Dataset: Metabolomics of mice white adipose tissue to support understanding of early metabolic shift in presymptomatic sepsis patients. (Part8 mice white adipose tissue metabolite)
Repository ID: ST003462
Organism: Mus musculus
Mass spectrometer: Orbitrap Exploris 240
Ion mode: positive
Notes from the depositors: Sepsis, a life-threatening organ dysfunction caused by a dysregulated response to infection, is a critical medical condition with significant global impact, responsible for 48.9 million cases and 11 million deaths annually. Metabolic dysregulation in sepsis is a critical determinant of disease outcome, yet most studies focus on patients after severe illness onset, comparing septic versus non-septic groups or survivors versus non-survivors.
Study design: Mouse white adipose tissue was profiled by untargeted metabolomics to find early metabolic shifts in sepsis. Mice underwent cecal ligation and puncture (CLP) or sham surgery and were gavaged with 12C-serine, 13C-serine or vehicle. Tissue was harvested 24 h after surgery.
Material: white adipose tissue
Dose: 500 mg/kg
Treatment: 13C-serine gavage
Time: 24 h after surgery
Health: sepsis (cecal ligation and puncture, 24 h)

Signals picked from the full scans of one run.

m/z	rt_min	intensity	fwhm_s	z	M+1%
721.359	6.27	9.6e5	3	2	76
508.272	6.27	8.1e5	3	3	96
460.313	6.27	7.0e5	3	-	-
515.794	6.27	5.9e5	3	-	-
296.158	6.27	5.9e5	4	-	-
547.291	6.27	4.0e5	3	3	84
579.325	6.27	4.0e5	3	-	-
586.822	6.27	3.9e5	2	-	-
761.905	6.27	3.7e5	3	-	-
892.503	6.27	3.6e5	3	-	-
419.244	6.27	3.2e5	4	-	-
747.902	6.27	3.2e5	3	-	-
239.137	6.27	2.9e5	4	-	-
892.705	6.27	2.9e5	3	-	-
748.152	6.27	2.8e5	3	-	-
423.261	6.27	2.3e5	3	-	-
396.212	6.27	1.9e5	4	-	-
133.076	6.28	1.1e6	3	-	-
209.138	6.28	8.4e5	3	-	-
634.342	6.28	6.2e5	3	-	-
432.733	6.28	6.1e5	3	-	-
890.910	6.28	6.0e5	3	-	-
536.810	6.28	5.8e5	3	-	-
891.111	6.28	5.5e5	3	-	-
891.311	6.28	4.6e5	3	-	-
513.340	6.28	3.6e5	3	-	-
506.279	6.28	3.3e5	3	-	-
758.409	6.28	2.9e5	3	-	-
362.192	6.28	2.8e5	6	-	-
572.341	6.28	2.6e5	3	-	-
819.483	6.28	2.2e5	3	3	102
157.086	6.28	2.2e5	4	-	-
320.164	6.29	1.2e6	3	-	-
515.319	6.29	9.1e5	3	-	-
577.770	6.29	8.2e5	3	2	57
381.211	6.29	7.4e5	3	-	-
560.665	6.29	6.8e5	3	3	100
594.657	6.29	4.9e5	3	3	94
451.267	6.29	4.8e5	3	-	-
615.115	6.29	4.1e5	3	-	-
614.864	6.29	3.2e5	3	-	-
709.356	6.29	3.0e5	4	2	75
707.379	6.29	2.1e5	3	-	-
357.213	6.29	2.0e5	9	-	-
502.288	6.29	1.7e5	3	-	-
527.355	6.30	1.5e6	3	1	28
374.228	6.30	1.3e6	3	-	-
683.366	6.30	9.6e5	3	2	84
561.317	6.30	6.8e5	3	2	71
275.160	6.30	6.5e5	3	-	-
570.805	6.30	5.6e5	3	2	56
227.175	6.30	4.8e5	5	-	-
548.634	6.30	3.2e5	3	3	86
330.212	6.30	2.9e5	3	-	-
360.213	6.30	2.8e5	3	-	-
122.096	6.30	2.7e5	3	-	-
798.080	6.30	2.2e5	3	3	144
484.790	6.30	1.8e5	5	-	-
358.208	6.32	1.1e6	3	-	-
502.337	6.32	8.6e5	3	-	-
430.267	6.32	5.8e5	3	-	-
517.335	6.32	4.6e5	3	-	-
294.861	6.32	3.4e5	3	-	-
345.213	6.32	3.3e5	3	-	-
743.789	6.32	2.8e5	3	-	-
566.333	6.32	2.4e5	3	-	-
732.915	6.32	2.0e5	5	-	-
540.029	6.32	1.9e5	8	3	96
359.265	6.33	1.5e6	3	-	-
72.081	6.33	1.3e6	3	-	-
308.160	6.33	1.2e6	3	-	-
267.134	6.33	1.1e6	3	-	-
584.333	6.33	8.6e5	3	3	100
758.109	6.33	7.7e5	2	3	118
830.965	6.33	7.2e5	3	2	85
409.208	6.33	6.1e5	3	-	-
213.160	6.33	5.7e5	3	-	-
687.033	6.33	5.0e5	3	3	114
644.022	6.33	4.9e5	3	3	129
300.192	6.33	4.8e5	5	-	-
132.102	6.33	4.6e5	3	-	-
792.244	6.33	4.0e5	3	-	-
950.293	6.33	3.8e5	3	-	-
407.229	6.33	3.7e5	3	-	-
185.165	6.33	3.5e5	3	-	-
950.493	6.33	3.4e5	3	-	-
169.086	6.33	2.7e5	5	-	-
792.411	6.33	2.2e5	3	-	-
745.410	6.33	2.0e5	3	-	-
794.413	6.34	8.3e5	3	-	-
316.223	6.34	7.7e5	3	-	-
794.246	6.34	5.6e5	3	3	136
673.372	6.34	5.3e5	3	3	65
953.095	6.34	5.2e5	3	-	-
685.647	6.34	5.1e5	2	-	-
449.730	6.34	4.2e5	3	-	-
468.288	6.34	3.4e5	3	-	-
465.728	6.34	2.8e5	3	2	59
366.166	6.34	2.8e5	4	-	-
629.824	6.34	2.7e5	5	2	57
730.390	6.34	2.3e5	5	-	-
773.604	6.34	2.0e5	3	-	-
322.175	6.34	1.9e5	4	-	-
269.095	6.35	1.4e6	3	-	-
378.203	6.35	8.6e5	3	-	-
259.105	6.35	8.3e5	3	-	-
387.272	6.35	7.8e5	3	-	-
278.186	6.35	5.8e5	3	-	-
183.102	6.35	4.3e5	5	-	-
460.949	6.35	4.1e5	3	-	-
353.722	6.35	4.0e5	3	-	-
690.921	6.35	3.3e5	3	-	-
516.318	6.35	2.7e5	5	-	-
763.957	6.36	1.5e6	3	2	55
397.262	6.36	1.4e6	3	2	49
726.894	6.36	1.2e6	3	2	80
407.767	6.36	1.2e6	3	-	-
573.814	6.36	9.9e5	2	1	22
763.707	6.36	9.2e5	3	2	142
393.213	6.36	8.8e5	4	1	25
725.663	6.36	8.1e5	3	2	49
583.535	6.36	7.9e5	3	-	-
372.213	6.36	7.8e5	3	-	-
729.166	6.36	7.5e5	3	-	-
675.418	6.36	7.3e5	3	2	70
292.129	6.36	7.0e5	3	-	-
580.732	6.36	6.1e5	2	-	-
421.281	6.36	5.9e5	6	-	-
577.299	6.36	5.6e5	5	-	-
725.413	6.36	5.4e5	3	2	113
671.642	6.36	5.3e5	3	-	-
696.372	6.36	5.3e5	2	3	86
583.735	6.36	5.2e5	3	-	-
654.369	6.36	4.9e5	3	-	-
611.365	6.36	4.5e5	3	-	-
580.932	6.36	3.9e5	3	-	-
550.980	6.36	3.7e5	3	-	-
630.359	6.36	3.6e5	4	-	-
418.265	6.36	2.8e5	3	-	-
172.133	6.36	2.6e5	3	-	-
437.240	6.36	1.6e5	5	-	-
616.361	6.36	1.6e5	3	-	-
728.918	6.37	9.1e5	3	2	93
503.325	6.37	8.0e5	3	-	-
610.834	6.37	5.2e5	3	-	-
415.196	6.37	4.7e5	4	-	-
478.085	6.37	4.1e5	3	-	-
396.213	6.37	3.6e5	3	-	-
671.141	6.37	3.1e5	3	-	-
505.777	6.37	2.9e5	5	-	-
509.298	6.37	2.7e5	5	-	-
395.727	6.37	2.6e5	3	-	-
505.321	6.37	2.2e5	3	-	-
737.886	6.37	2.2e5	5	2	114
768.413	6.37	2.1e5	3	-	-
330.202	6.37	1.8e5	3	-	-
585.337	6.37	1.8e5	5	-	-
500.356	6.38	8.5e5	3	-	-
287.137	6.38	7.8e5	3	-	-
461.926	6.38	7.7e5	3	3	72
319.140	6.38	6.7e5	3	-	-
617.388	6.38	5.3e5	3	-	-
608.339	6.38	4.7e5	3	-	-
826.123	6.38	4.3e5	3	-	-
373.245	6.38	2.8e5	5	-	-
250.681	6.38	2.0e5	4	-	-
375.224	6.38	1.7e5	4	-	-
329.150	6.39	1.5e6	3	-	-
416.228	6.39	1.5e6	3	1	36
188.152	6.39	1.4e6	3	-	-
433.225	6.39	1.3e6	3	-	-
333.156	6.39	1.1e6	3	-	-
395.750	6.39	9.0e5	2	-	-
366.202	6.39	6.3e5	5	-	-
418.908	6.39	6.1e5	3	-	-
634.315	6.39	5.9e5	3	-	-
741.403	6.39	5.8e5	3	-	-
253.164	6.39	5.3e5	3	-	-
632.303	6.39	5.1e5	3	-	-
360.730	6.39	3.2e5	3	-	-
403.219	6.39	3.1e5	4	-	-
453.283	6.39	3.0e5	3	-	-
735.832	6.39	2.7e5	3	-	-
525.882	6.39	1.8e5	3	-	-
713.392	6.39	1.8e5	3	-	-
402.215	6.39	1.8e5	3	-	-
595.007	6.39	1.6e5	3	3	96
677.376	6.39	1.6e5	3	-	-
567.565	6.40	5.0e5	2	-	-
613.194	6.40	4.6e5	3	3	88
613.365	6.40	4.2e5	3	3	66
611.192	6.40	4.0e5	3	-	-
613.091	6.40	3.1e5	3	-	-
525.739	6.40	2.3e5	3	-	-
661.344	6.40	1.7e5	6	-	-
582.311	6.40	1.6e5	3	-	-
657.888	6.42	1.2e6	3	2	40
276.134	6.42	9.4e5	3	-	-
657.636	6.42	8.8e5	3	2	102
756.083	6.42	7.7e5	3	3	110
487.267	6.42	4.0e5	3	-	-
163.075	6.42	3.6e5	3	-	-
613.336	6.42	3.6e5	2	2	38
336.192	6.42	3.0e5	4	-	-
876.846	6.42	2.9e5	3	-	-
861.470	6.42	2.9e5	3	-	-
817.452	6.42	2.7e5	3	-	-
738.713	6.42	2.4e5	3	-	-
302.207	6.43	1.3e6	6	1	16
306.145	6.43	1.2e6	3	-	-
317.093	6.43	4.8e5	3	-	-
558.283	6.43	4.5e5	3	-	-
731.401	6.43	3.1e5	3	-	-
115.075	6.43	2.6e5	5	-	-
671.866	6.43	2.6e5	3	-	-
615.695	6.43	2.0e5	5	-	-
614.664	6.44	1.5e6	3	3	104
402.233	6.44	1.4e6	3	1	21
691.864	6.44	1.1e6	3	2	85
579.292	6.44	6.1e5	3	2	57
702.878	6.44	5.8e5	3	2	115
805.473	6.44	4.8e5	3	2	96
408.709	6.44	4.8e5	3	-	-
461.250	6.44	4.7e5	3	-	-
629.615	6.44	4.3e5	3	-	-
461.578	6.44	4.1e5	3	-	-
324.189	6.44	4.1e5	5	-	-
566.642	6.44	4.0e5	3	-	-
629.365	6.44	4.0e5	3	-	-
838.818	6.44	3.3e5	3	3	107
430.210	6.44	3.0e5	3	-	-
736.415	6.44	2.9e5	4	-	-
529.335	6.44	1.9e5	3	-	-
412.190	6.44	1.7e5	4	-	-
544.346	6.45	1.5e6	3	-	-
703.129	6.45	8.7e5	3	2	55
838.468	6.45	8.7e5	3	2	81
393.250	6.45	4.9e5	5	-	-
407.229	6.45	4.2e5	3	-	-
577.288	6.45	3.3e5	3	-	-
129.055	6.45	3.2e5	3	-	-
101.060	6.45	2.1e5	3	-	-
644.359	6.46	1.2e6	3	2	65
317.147	6.46	1.2e6	3	-	-
864.471	6.46	1.0e6	3	2	83
767.947	6.46	9.5e5	3	2	98
564.344	6.46	8.4e5	3	3	100
705.389	6.46	8.0e5	3	3	101
515.282	6.46	6.7e5	3	-	-
633.355	6.46	6.4e5	3	-	-
594.623	6.46	6.1e5	3	3	87
433.491	6.46	5.2e5	2	-	-
830.422	6.46	4.9e5	3	-	-
81.070	6.46	3.9e5	3	-	-
156.102	6.46	3.2e5	3	-	-
400.232	6.46	3.0e5	3	-	-
127.075	6.46	2.7e5	3	-	-
643.356	6.46	2.6e5	3	-	-
740.428	6.46	2.5e5	5	-	-
416.250	6.46	2.3e5	5	-	-
550.334	6.46	2.1e5	5	-	-
316.223	6.47	1.0e6	3	-	-
706.387	6.47	7.2e5	3	1	27
332.218	6.47	7.1e5	3	-	-
583.377	6.47	6.5e5	5	2	71
744.893	6.47	5.7e5	3	2	95
334.140	6.47	4.9e5	4	-	-
253.165	6.47	4.5e5	3	-	-
472.277	6.47	4.4e5	3	-	-
338.205	6.47	3.5e5	3	-	-
687.377	6.47	2.7e5	5	-	-
364.189	6.47	2.1e5	3	-	-
267.168	6.48	1.2e6	3	-	-
430.303	6.48	9.0e5	3	-	-
86.096	6.48	8.5e5	4	-	-
359.229	6.48	8.0e5	3	-	-
658.360	6.48	7.6e5	3	2	78
732.530	6.48	6.1e5	3	3	68
824.095	6.48	4.8e5	3	-	-
732.641	6.48	4.6e5	3	3	75
823.969	6.48	4.6e5	3	-	-
824.219	6.48	4.3e5	3	-	-
389.588	6.48	3.5e5	5	-	-
563.322	6.48	3.0e5	3	-	-
763.721	6.48	2.9e5	3	-	-
393.211	6.48	2.6e5	4	-	-
823.844	6.48	2.3e5	3	2	132
805.163	6.48	2.2e5	3	-	-
636.834	6.48	2.2e5	3	-	-
455.735	6.49	1.1e6	3	-	-
371.227	6.49	1.1e6	3	-	-
564.315	6.49	9.6e5	3	-	-
587.343	6.49	7.8e5	3	-	-
117.070	6.49	7.6e5	4	-	-
450.761	6.49	7.6e5	3	-	-
259.108	6.49	7.1e5	3	-	-
732.752	6.49	5.7e5	3	-	-
298.116	6.49	5.0e5	3	-	-
205.084	6.49	4.1e5	3	-	-
624.344	6.49	4.0e5	3	-	-
444.318	6.49	3.8e5	9	-	-
825.846	6.49	3.7e5	4	-	-
525.966	6.49	3.1e5	3	-	-
826.097	6.49	3.1e5	3	-	-
672.341	6.49	2.7e5	5	-	-
657.358	6.49	2.6e5	3	-	-
652.698	6.49	2.2e5	4	-	-
420.005	6.50	1.5e6	3	2	52
285.124	6.50	1.0e6	3	-	-
536.299	6.50	1.0e6	3	2	50
458.309	6.50	9.6e5	3	-	-
430.244	6.50	7.7e5	3	-	-
104.053	6.50	6.6e5	3	-	-
734.086	6.50	5.7e5	4	-	-
734.309	6.50	5.3e5	5	-	-
734.197	6.50	5.3e5	4	-	-
316.127	6.50	5.3e5	3	-	-
825.971	6.50	4.8e5	3	-	-
470.297	6.50	4.2e5	3	-	-
794.697	6.50	4.1e5	3	-	-
637.840	6.50	3.6e5	3	2	70
598.014	6.50	3.4e5	3	-	-
826.221	6.50	3.2e5	3	-	-
472.325	6.50	1.9e5	7	-	-
373.281	6.51	1.3e6	3	-	-
308.161	6.51	7.3e5	3	-	-
380.218	6.51	6.8e5	3	-	-
588.301	6.51	4.2e5	3	2	49
653.364	6.51	3.5e5	4	-	-
781.148	6.51	3.4e5	3	3	99
529.302	6.53	1.6e6	2	1	31
600.859	6.53	1.2e6	3	2	38
243.170	6.53	9.5e5	3	-	-
600.608	6.53	9.5e5	3	2	86
586.831	6.53	9.3e5	4	2	67
446.259	6.53	9.0e5	3	1	27
584.310	6.53	8.4e5	3	2	64
694.882	6.53	8.1e5	3	2	86
72.081	6.53	7.8e5	3	-	-
309.145	6.53	6.0e5	3	-	-
722.900	6.53	6.0e5	3	2	65
752.076	6.53	5.1e5	4	-	-
320.124	6.53	4.8e5	3	-	-
414.249	6.53	4.0e5	4	-	-
392.185	6.53	3.3e5	3	-	-
488.272	6.53	2.9e5	5	-	-
823.443	6.53	2.2e5	3	-	-
453.231	6.53	1.9e5	4	-	-
695.350	6.53	1.9e5	3	-	-
409.242	6.54	1.2e6	3	1	21
166.086	6.54	9.5e5	3	-	-
800.476	6.54	9.0e5	3	3	96
636.358	6.54	8.9e5	3	3	90
625.586	6.54	6.6e5	3	-	-
506.315	6.54	6.0e5	3	2	76
174.149	6.54	5.4e5	3	-	-
625.336	6.54	5.2e5	3	2	94
423.224	6.54	5.1e5	3	-	-
579.286	6.54	3.3e5	3	-	-
493.510	6.54	2.7e5	3	-	-
356.160	6.54	2.3e5	6	-	-
745.841	6.54	2.2e5	4	-	-
491.286	6.54	2.1e5	3	-	-
185.128	6.54	2.1e5	5	-	-
409.725	6.54	1.7e5	3	-	-
775.434	6.54	1.6e5	4	-	-
791.648	6.55	1.6e6	3	-	-
702.373	6.55	1.2e6	3	2	72
671.382	6.55	9.6e5	3	2	64
791.146	6.55	9.1e5	3	1	66
408.213	6.55	9.0e5	3	-	-
682.379	6.55	8.3e5	3	2	51
657.431	6.55	7.4e5	3	-	-
682.129	6.55	6.3e5	3	2	113
909.505	6.55	3.9e5	3	-	-
360.213	6.55	3.7e5	3	-	-
633.322	6.55	3.5e5	3	-	-
633.520	6.55	2.9e5	3	-	-
807.772	6.55	2.8e5	3	-	-
790.896	6.55	2.8e5	6	-	-
654.842	6.55	2.3e5	3	-	-
345.213	6.56	9.5e5	6	-	-
390.921	6.56	7.6e5	3	-	-
503.325	6.56	7.5e5	3	-	-
458.334	6.56	3.9e5	4	-	-
699.393	6.56	3.0e5	5	-	-
711.036	6.56	2.8e5	3	-	-
894.121	6.56	2.1e5	3	-	-
633.118	6.56	2.1e5	3	-	-
674.353	6.56	2.0e5	3	-	-
478.272	6.57	1.5e6	3	2	45
631.036	6.57	1.2e6	3	3	97
375.203	6.57	1.0e6	3	-	-
585.878	6.57	9.5e5	3	-	-
631.538	6.57	8.3e5	3	-	-
757.446	6.57	8.0e5	3	-	-
630.871	6.57	7.1e5	3	-	-
756.841	6.57	5.7e5	3	1	60
416.232	6.57	5.1e5	3	-	-
565.798	6.57	4.8e5	3	2	89
